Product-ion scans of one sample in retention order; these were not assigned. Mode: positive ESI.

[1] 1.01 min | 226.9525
strong (>30%): 158.963
medium (5-30%): 90.977 143.956 184.887 220.892
weak (<5%): 115.952 131.962 141.957 163.966 164.992 165.015 186.892 186.983 207.064

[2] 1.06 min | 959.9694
strong (>30%): 959.963
medium (5-30%): 107.974 298.345 345.243 754.827 774.136 823.741 826.846 830.857 835.624 858.668
weak (<5%): 495.532

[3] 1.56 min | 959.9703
strong (>30%): 959.964
medium (5-30%): 129.054 794.722 809.597 828.627 882.834
weak (<5%): 615.744 787.847 860.676 863.703 866.694 941.627 957.972

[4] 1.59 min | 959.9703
strong (>30%): 959.966
medium (5-30%): 101.005 192.934 553.938 669.808 676.640 755.878 758.649 777.130 798.176 812.658 832.297 840.800 853.544 853.701 860.226 866.758 903.288 925.973 957.992
weak (<5%): 854.442 949.306

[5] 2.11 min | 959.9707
strong (>30%): 959.964
medium (5-30%): 595.760 642.753 748.738 759.132 760.833 822.869 831.265 910.613 940.969 958.060

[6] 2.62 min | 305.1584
strong (>30%): 305.156
medium (5-30%): 97.999 146.101 148.990 161.093 194.996 206.114 245.893 248.995 253.912 257.215 259.034 260.246 303.146

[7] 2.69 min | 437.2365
strong (>30%): 437.235
medium (5-30%): 113.079 116.959 198.113 200.093 239.130 248.942 263.929 266.162 270.089 273.087 296.149 300.915 308.086 315.137 327.181 335.087 335.204 338.883 341.059 343.058 353.117 359.147 359.945 361.082 361.653 373.155 374.270 391.845 393.189 395.149 397.161 398.134 418.139 420.185 434.283

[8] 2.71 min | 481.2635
strong (>30%): 481.261
medium (5-30%): 136.975 161.989 191.155 255.078 261.018 268.084 268.935 280.883 292.182 295.984 302.110 313.944 326.956 338.949 343.154 349.022 353.161 354.030 357.935 369.190 379.006 380.029 385.281 392.925 393.915 401.245 405.214 406.806 419.263 426.043 438.114 441.298 449.105 450.219 479.114

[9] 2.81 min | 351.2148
strong (>30%): 351.212
medium (5-30%): 105.070 236.087 273.123 275.077 279.180 284.135 297.180 331.193 334.100 349.186
weak (<5%): 93.088 132.997 138.092 141.069 149.095 156.200 158.931 183.078 191.103 192.103 199.142 218.041 230.082 241.135 246.146 272.048 287.118 292.079 302.103 312.092 314.101 318.108 322.136 333.217 348.212

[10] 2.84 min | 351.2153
strong (>30%): 351.214
medium (5-30%): 349.193
weak (<5%): 105.006 124.994 139.109 151.111 155.083 161.093 183.108 195.074 201.122 212.109 219.184 221.113 223.061 224.121 228.011 234.103 240.054 243.117 252.136 253.076 255.157 274.067 279.092 285.118 290.097 297.186 301.187 307.070 310.055 318.072 327.076 333.193 336.140 349.154

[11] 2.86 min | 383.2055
strong (>30%): 383.204
medium (5-30%): 115.037 123.975 138.092 138.987 196.107 197.134 201.048 222.173 234.121 235.097 237.128 263.247 267.069 268.071 268.166 275.182 280.168 285.085 289.182 299.160 305.075 323.136 336.126 337.159 338.191 342.068 345.129 363.100 367.048 368.207 369.186 381.157 381.186 381.220 381.283

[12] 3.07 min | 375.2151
strong (>30%): 375.214
medium (5-30%): 270.242 355.181 373.197
weak (<5%): 109.029 122.063 128.075 151.074 162.077 176.004 184.062 185.128 189.104 202.813 205.104 209.111 214.915 226.011 274.143 277.157 279.225 298.066 299.084 299.118 299.284 305.113 312.266 319.231 329.121 330.103 331.668 340.688 342.144 344.150 345.076 367.176

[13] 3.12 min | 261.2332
strong (>30%): 261.232
medium (5-30%): 68.098 105.075 130.159 131.085 132.163 175.073 177.125 178.159 181.126 193.056 206.111 215.111 215.993 219.072 220.066 238.955 241.116 242.159 259.114
weak (<5%): 106.072 121.883 161.925 175.007 179.963 181.960 193.117 209.120 219.939 225.207 236.014 241.042 259.218 259.278

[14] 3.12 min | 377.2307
strong (>30%): 270.241 377.226
medium (5-30%): 113.035 115.952 132.101 134.058 142.080 205.144 209.119 211.116 221.960 226.214 234.149 236.066 237.109 243.123 255.071 271.245 272.242 274.773 290.107 302.093 330.194 331.055 356.667 375.110 375.215 375.322
weak (<5%): 132.163 133.832 144.004 159.081 175.123 182.121 285.125 294.128

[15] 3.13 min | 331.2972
strong (>30%): 270.242 331.297
medium (5-30%): 127.079 134.972 135.076 162.105 185.095 189.127 199.120 201.127 202.127 205.081 211.127 211.151 215.131 226.216 230.116 235.204 244.086 252.102 253.114 258.196 269.111 271.248 273.139 275.204 283.143 287.010 293.218 297.180 311.143 312.148 315.194 322.693 328.204 329.207

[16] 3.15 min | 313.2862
strong (>30%): 313.285
medium (5-30%): 107.045 118.088 120.077 120.995 125.065 140.965 145.099 148.087 149.121 153.071 167.107 169.132 172.104 175.152 177.125 193.125 211.124 212.242 227.098 229.121 235.169 238.174 239.078 249.225 259.197 261.043 269.262 272.058 273.057 274.159 275.195 276.198 295.152 309.114 311.171

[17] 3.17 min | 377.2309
strong (>30%): 377.229
medium (5-30%): 375.214
weak (<5%): 105.078 120.046 139.039 145.104 169.004 178.162 193.045 198.130 211.857 214.242 220.929 221.154 267.120 270.240 271.028 271.264 279.158 289.121 295.163 295.204 298.154 301.118 311.097 314.046 318.996 320.038 334.326 338.192 343.279 347.112 347.187 357.272 360.265 361.146

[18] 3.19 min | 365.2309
strong (>30%): 365.230
medium (5-30%): 229.133 349.158 363.186
weak (<5%): 111.054 112.129 134.849 136.054 137.957 149.133 168.086 188.077 203.057 217.127 223.103 231.105 238.033 244.102 249.124 251.142 268.091 287.159 288.117 295.194 303.076 313.056 313.140 317.096 324.035 325.193 331.131 335.202 340.163 347.219 351.144 358.146

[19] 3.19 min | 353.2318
strong (>30%): 353.228
medium (5-30%): 129.072 156.116 210.119 211.009 219.122 220.093 222.055 234.097 260.825 264.120 267.999 271.169 275.115 335.236 351.055 351.103 351.202
weak (<5%): 143.093 167.079 175.154 199.924 223.106 238.076 240.010 257.078 271.215 273.126 274.915 277.143 284.116 294.217 313.183 334.089 344.068 350.160

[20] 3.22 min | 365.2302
strong (>30%): 365.228
medium (5-30%): 105.068 363.187
weak (<5%): 117.071 119.083 125.097 129.054 134.895 137.072 138.090 139.112 147.118 149.024 153.109 161.098 179.117 180.152 193.086 195.060 214.093 223.127 236.194 253.118 262.112 271.063 271.179 276.160 276.905 287.076 289.098 305.079 318.112 322.018 331.186 353.887 362.217

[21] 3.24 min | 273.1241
strong (>30%): 273.121
medium (5-30%): 95.082 109.060 121.066 133.101 147.118 149.136 152.946 163.109 167.107 174.957 176.982 181.126 183.069 193.056 193.119 195.135 202.087 209.076 209.122 211.135 222.969 230.116 230.965 231.035 237.146 241.070 254.214 255.159 256.163 257.132 257.196 257.244 258.199 271.136 271.186

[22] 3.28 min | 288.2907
strong (>30%): 288.289
medium (5-30%): 105.067 111.079 120.103 127.079 135.110 144.102 150.070 159.120 167.071 171.098 177.124 179.146 183.035 185.111 196.142 198.023 205.101 213.055 213.133 233.060 235.101 236.118 247.076 247.196 250.077 251.076 253.126 256.099 259.980 267.950 269.089 271.084 273.913 286.235 286.308

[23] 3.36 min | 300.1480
strong (>30%): 270.137 277.142
medium (5-30%): 118.066 131.088 141.050 156.093 157.103 159.111 160.067 162.977 169.107 173.137 177.024 204.999 209.101 217.106 224.110 225.119 231.150 232.130 233.117 239.106 240.124 247.110 248.142 254.122 255.128 256.133 257.011 257.136 258.249 268.138 270.059 291.139 298.262 300.150

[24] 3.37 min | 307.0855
strong (>30%): 271.106 307.084
medium (5-30%): 233.084 272.108 273.103 287.080 305.158
weak (<5%): 74.900 80.092 91.056 93.925 136.975 155.014 159.124 173.174 177.059 190.095 194.100 211.078 213.049 215.856 224.992 243.095 249.112 253.076 267.059 267.192 269.017 269.049 271.881 284.810 289.076 289.166 293.197 297.146 305.087

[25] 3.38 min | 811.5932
strong (>30%): 811.592
medium (5-30%): 363.211 369.056 403.109 420.306 421.663 626.120 640.851 803.116
weak (<5%): 109.027 240.129 243.108 331.063 345.166 353.154 359.224 411.205 417.143 442.198 448.241 468.212 482.811 524.269 527.171 573.981 607.603 615.192 668.192 703.143 706.979 718.525 775.106 780.207 782.154 809.387 809.445

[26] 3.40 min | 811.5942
strong (>30%): 811.587
medium (5-30%): 137.978 162.116 170.053 185.082 196.110 203.966 211.061 233.091 251.035 251.129 271.173 310.249 343.275 355.184 395.201 436.034 444.134 449.287 455.237 483.305 513.187 515.253 525.172 556.343 568.805 629.640 648.695 671.205 676.299 677.428 694.320 723.335 753.199 775.256 788.350

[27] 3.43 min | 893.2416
strong (>30%): 269.059 287.074 499.175 607.142 608.144 609.140 611.137
medium (5-30%): 139.037 233.086 251.096 269.102 270.061 270.116 271.051 288.075 289.068 297.177 305.080 307.083 327.192 338.011 445.226 502.182 517.183 519.163 536.192 571.175 573.169 575.160 589.138 610.146 611.256 612.127 613.131 744.355 750.743

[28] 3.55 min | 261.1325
strong (>30%): 261.130
medium (5-30%): 125.094 128.079 141.069 156.096 165.071 168.944 170.919 178.941 179.965 181.139 185.076 191.097 195.099 196.866 200.969 202.864 204.079 231.108 241.160 244.136 259.150 259.224
weak (<5%): 123.079 134.946 159.084 162.972 167.919 205.056 214.140 222.025 243.033 243.108 243.133 259.202

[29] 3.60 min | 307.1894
strong (>30%): 305.157 307.186
medium (5-30%): 118.064 148.010 162.972 164.070 177.022 183.070 191.120 199.145 217.855 231.959 242.975 245.183 248.967 254.995 259.166 261.185 269.086 270.091 271.094 273.116 276.131 277.127 287.207 289.189 291.175 305.060 305.117 305.244
weak (<5%): 288.205

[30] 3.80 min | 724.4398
strong (>30%): 437.193 438.197
medium (5-30%): 168.983 227.951 300.928 322.135 359.257 439.197 492.245 530.141 577.175 590.834 695.747 721.242
weak (<5%): 209.094 254.160 285.122 307.922 309.198 315.091 373.193 431.164 437.115 440.220 441.294 441.352 486.834 536.128 569.213 615.206 650.205 660.339 702.192

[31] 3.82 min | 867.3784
strong (>30%): 453.167 454.167
medium (5-30%): 164.943 216.921 258.327 288.915 310.235 344.127 379.052 394.093 395.200 438.201 450.248 453.032 455.164 456.162 469.229 543.949 584.196 607.053 634.283 665.350 669.988 703.174 709.182 752.860 757.712 765.026 775.366 779.261 828.902 864.287
weak (<5%): 437.196

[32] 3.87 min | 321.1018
strong (>30%): 321.098
medium (5-30%): 105.074 139.105 162.977 163.037 194.985 214.909 221.077 238.146 240.070 240.986 241.113 242.990 243.011 244.976 249.146 260.067 262.912 266.252 277.034 277.203 285.119 287.122 287.189 291.159 301.139 301.232 303.229 304.141 304.221 305.214 315.119 318.687 319.113 319.224 319.334

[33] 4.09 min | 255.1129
strong (>30%): 255.113
medium (5-30%): 97.995 99.044 113.056 119.085 123.942 131.088 143.067 147.125 149.143 151.145 152.123 163.143 178.939 179.061 179.963 187.039 188.116 189.097 196.040 196.963 200.070 203.048 207.176 208.174 211.944 214.102 219.134 220.146 224.133 224.204 226.963 233.115 234.942 235.091 253.173

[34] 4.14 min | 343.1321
strong (>30%): 343.131
medium (5-30%): 100.971 140.970 142.121 162.973 179.141 198.867 201.060 219.005 237.229 243.937 253.091 263.041 264.042 264.123 271.218 273.152 274.123 279.155 281.093 294.862 296.107 298.152 299.167 300.167 301.166 305.106 325.150 337.872 340.364 341.029 341.084 341.123 341.197 341.311
weak (<5%): 319.173

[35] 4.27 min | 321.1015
strong (>30%): 285.123 321.099
medium (5-30%): 287.121
weak (<5%): 286.127

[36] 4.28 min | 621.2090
strong (>30%): 321.098 323.096
medium (5-30%): 285.122 287.122 322.101 324.101 325.093

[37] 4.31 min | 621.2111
strong (>30%): 321.099 323.096
medium (5-30%): 285.123 286.125 287.121 322.105 324.101 325.094

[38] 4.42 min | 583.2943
strong (>30%): 583.291
medium (5-30%): 174.042 213.168 226.948 261.162 285.135 285.179 307.147 311.147 323.101 337.104 342.173 376.290 384.843 400.237 415.883 433.225 434.008 436.458 459.045 463.058 483.357 493.238 494.261 494.358 495.284 504.182 505.259 506.840 517.387 533.091 539.784 543.657 568.036 568.715 580.297

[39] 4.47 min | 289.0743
strong (>30%): 253.095
medium (5-30%): 147.077 158.116 208.950 222.912 227.047 229.133 254.104 254.989 255.091 257.068 266.113 273.216 287.314 289.073
weak (<5%): 142.902 144.098 145.102 153.052 169.017 172.975 183.097 188.001 189.957 210.902 239.134 242.107 271.071 276.160 280.843 287.203

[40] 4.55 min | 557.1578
strong (>30%): 253.097 289.073 291.069
medium (5-30%): 179.965 180.144 193.906 199.910 230.249 253.136 254.110 255.094 259.836 277.134 282.915 284.860 288.080 289.136 290.078 291.115 292.068 292.179 293.068 324.867 336.677 372.152 399.823 431.007 435.207 453.956 475.249 480.854 494.221 519.500 528.996 538.260 554.294

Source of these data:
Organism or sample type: Cyanobacteria
Mass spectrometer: maXis
Preparation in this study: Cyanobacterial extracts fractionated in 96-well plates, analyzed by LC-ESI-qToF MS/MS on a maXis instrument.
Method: LC-ESI-qToF MS/MS, maXis
Project: Cyanobacteria
Repository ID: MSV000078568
